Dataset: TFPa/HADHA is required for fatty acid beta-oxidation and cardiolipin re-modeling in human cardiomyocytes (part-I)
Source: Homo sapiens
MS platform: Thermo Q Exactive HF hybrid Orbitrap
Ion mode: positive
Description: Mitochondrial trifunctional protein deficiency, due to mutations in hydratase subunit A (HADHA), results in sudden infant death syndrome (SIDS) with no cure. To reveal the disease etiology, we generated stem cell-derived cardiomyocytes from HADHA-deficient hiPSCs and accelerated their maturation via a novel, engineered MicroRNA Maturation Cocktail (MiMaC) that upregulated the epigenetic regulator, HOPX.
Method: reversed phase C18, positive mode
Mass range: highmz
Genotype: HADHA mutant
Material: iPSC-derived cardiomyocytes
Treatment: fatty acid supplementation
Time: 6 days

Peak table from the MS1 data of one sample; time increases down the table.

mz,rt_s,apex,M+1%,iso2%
1609.7142,395,5.2e4,-,-
1676.2432,395,5.1e4,100,-
1227.4124,395,4.8e4,93,-
1244.9665,395,1.4e5,174,-
1231.4963,395,1.0e5,-,-
1663.2391,395,6.6e4,-,-
1286.9555,395,6.5e4,165,-
1301.9699,395,5.9e4,-,-
1255.9692,395,5.7e4,115,-
1725.2144,395,5.5e4,-,-
1202.9838,395,5.3e4,153,-
1699.2479,395,4.7e4,-,-
1266.9413,395,4.7e4,-,-
1663.7250,395,4.6e4,-,-
1242.9409,395,4.4e4,-,-
1727.2230,395,3.5e4,139,-
1454.1917,396,1.3e5,82,41
1629.2219,396,1.0e5,118,93
1219.9408,396,5.7e4,-,-
1273.9522,396,5.0e4,-,-
1480.2061,396,4.9e4,104,-
1750.1997,396,4.9e4,-,-
1715.2070,396,4.6e4,-,-
1291.9022,396,4.5e4,-,-
1650.7122,396,4.5e4,-,-
1756.2085,396,4.1e4,-,-
1774.2162,396,3.8e4,-,-
1614.2379,396,1.4e5,-,-
1274.4422,396,1.2e5,116,-
1428.1761,396,7.0e4,99,50
1261.4261,396,6.0e4,-,-
1253.9351,396,5.3e4,126,-
1316.4365,396,4.8e4,138,-
1748.1972,396,4.6e4,-,-
1303.9187,396,4.5e4,130,-
1224.4547,396,4.4e4,112,-
1284.4176,396,4.0e4,-,-
1269.3982,396,3.8e4,103,-
1211.7511,396,3.5e4,87,-
1290.3995,396,3.5e4,-,-
1646.1744,396,3.4e4,-,-
1257.8961,396,4.6e4,68,-
1318.9286,396,3.6e4,-,-
1270.9043,396,3.5e4,-,-
1215.0476,407,7.7e4,25,-
1312.0699,407,1.1e5,101,-
1366.9043,407,5.3e4,-,-
1314.0766,408,5.1e4,37,18
1419.8265,408,1.2e5,79,70
1387.8844,408,1.1e5,75,34
1365.8927,408,8.6e4,-,-
1477.7868,408,3.8e4,79,93
1238.0491,409,3.7e5,89,42
1288.0625,409,1.7e5,92,49
1211.0859,409,1.5e5,-,-
1261.1053,410,2.1e5,61,73
1212.0905,410,9.6e4,32,13
1600.1679,410,5.7e4,108,-
1287.1204,410,5.6e4,-,-
1556.2054,410,7.5e4,95,48
1578.1867,410,6.9e4,99,50
1622.1479,410,5.2e4,105,-
1453.1932,410,4.0e4,82,-
1448.1113,410,4.0e4,58,29
1321.8764,410,4.0e4,65,34
1426.2393,411,7.8e4,58,25
1616.3205,411,4.1e4,107,57
1627.1737,411,3.3e4,-,-
1583.2173,411,3.2e4,66,-
1377.8406,411,3.2e4,78,34
1602.1635,411,4.7e4,79,-
1447.1070,411,4.2e4,-,-
1604.1919,411,3.8e4,97,56
1586.1900,411,3.8e5,-,-
1588.1932,411,2.1e5,-,-
1210.1408,411,1.4e5,72,-
1236.1574,411,7.4e4,27,-
1400.2261,411,6.0e4,109,50
1624.1429,411,4.9e4,-,-
1626.1717,411,4.6e4,-,-
1582.2223,411,3.7e4,-,-
1750.0892,411,3.7e4,-,-
1212.1484,412,4.6e4,31,-
1608.6726,412,3.7e4,99,29
1587.1931,412,3.8e5,-,-
1608.1711,412,3.1e5,108,56
1630.1520,412,2.7e5,102,55
1688.1116,412,8.8e4,115,91
1589.1924,412,6.9e4,39,-
1746.0687,412,4.6e4,93,101
1228.8627,412,4.5e4,82,-
1625.1397,412,3.7e4,-,-
1648.1605,412,3.6e4,96,78
1619.6629,412,3.1e4,103,-
1289.1338,414,5.2e4,89,38
1314.2086,415,5.7e4,86,43
1223.3478,424,2.0e5,-,-
1220.3489,424,2.3e5,-,-
1224.3467,424,1.4e5,-,-
1221.3494,425,2.7e5,109,-
1262.1350,425,8.7e4,80,44
1225.3487,425,7.2e4,-,-
1304.9997,433,5.0e4,52,-
1246.5440,433,4.0e4,-,-
1302.9953,433,3.6e4,158,-
1652.3860,433,1.2e5,120,65
1274.5173,433,7.8e4,100,-
1246.0388,433,6.4e4,-,-
1245.5388,433,8.9e4,-,-
1333.4760,433,4.9e4,-,-
1332.4754,434,3.7e4,124,-
1305.5051,434,3.5e4,-,-
1303.9970,434,6.4e4,88,-
1274.0160,434,5.1e4,-,-
1245.0356,434,5.1e4,-,-
1333.9778,434,4.0e4,83,-
1362.4572,434,3.4e4,75,-
1485.2467,434,7.2e4,48,18
1484.2439,435,7.0e4,-,-
1316.1036,436,1.0e5,87,40
1216.0700,442,4.1e4,84,38
1242.0852,444,5.3e4,88,39
1268.0989,446,7.6e4,93,40
1293.1660,447,2.5e5,-,-
1294.1713,448,2.4e5,47,14
1297.2573,449,4.3e4,58,16
1267.1496,449,4.0e4,82,40
1266.2057,451,1.9e5,82,37
1294.3664,451,2.1e5,127,-
1298.3663,451,1.4e5,-,-
1276.2289,451,4.0e4,-,-
1296.3677,452,2.8e5,74,-
1299.3678,452,7.6e4,45,-
1277.2340,452,3.7e4,42,19
1368.3883,476,1.3e5,131,-
1235.3662,481,5.1e4,99,73
1234.3652,481,4.0e4,-,-
1322.2691,489,2.5e5,93,44
1443.4075,499,1.4e5,114,94
1442.4070,499,9.3e4,-,-
1309.3852,506,3.8e4,113,78
1517.4269,520,1.1e5,-,-
1519.4256,520,1.0e5,-,-
1521.4246,520,4.8e4,61,-
1518.4260,521,1.2e5,-,-
1520.4246,521,7.5e4,-,-
1516.4264,521,7.3e4,-,-
1393.9195,523,3.5e4,-,-
1464.9951,524,7.0e4,96,-
1463.8995,526,2.3e5,77,-
1441.9148,526,2.2e5,89,-
1522.8596,526,7.0e4,-,-
1523.8602,526,5.6e4,-,-
1444.9282,526,4.4e4,-,-
1521.8559,526,7.0e4,-,-
1443.9225,526,1.0e5,-,-
1565.9438,526,5.7e4,86,46
1624.9038,527,3.6e4,-,-
1657.8539,527,3.3e4,-,-
1543.9648,527,9.5e4,81,32
1541.9362,527,8.2e4,30,-
1536.3669,527,4.5e4,-,-
1655.8392,527,4.3e4,-,-
1724.7419,527,4.2e4,-,-
1506.3768,527,3.5e4,93,-
1604.3518,528,3.8e4,-,-
1744.7737,528,3.2e4,-,-
1586.8582,528,4.6e4,-,-
1616.3641,528,3.4e4,190,-
1535.3647,528,3.2e4,116,-
1521.9785,529,2.4e5,-,-
1519.3863,529,2.3e5,99,-
1539.9280,529,2.0e5,79,-
1605.8240,529,1.6e5,109,-
1483.8902,529,1.6e5,101,59
1462.9168,529,1.4e5,-,-
1515.4214,529,1.3e5,-,-
1476.9008,529,1.3e5,92,-
1523.9828,529,1.3e5,39,-
1494.0173,529,1.2e5,-,-
1498.9704,529,1.1e5,-,-
1665.7793,529,1.0e5,67,60
1609.8363,529,9.7e4,90,65
1422.9445,529,9.4e4,-,-
1454.9199,529,8.5e4,116,-
1663.7825,529,7.3e4,-,-
1597.8902,529,6.7e4,90,69
1577.3464,529,6.7e4,124,-
1607.3288,529,6.3e4,303,-
1544.4010,529,6.3e4,-,-
1692.8044,529,5.9e4,-,-
1563.8459,529,5.7e4,-,-
1546.3643,529,5.7e4,74,-
1541.8470,529,5.5e4,93,87
1725.7417,529,5.2e4,-,-
1670.8084,529,5.1e4,-,-
1668.7900,529,4.9e4,-,-
1749.7650,529,4.8e4,75,-
1649.8173,529,4.8e4,79,64
1636.8129,529,4.8e4,86,-
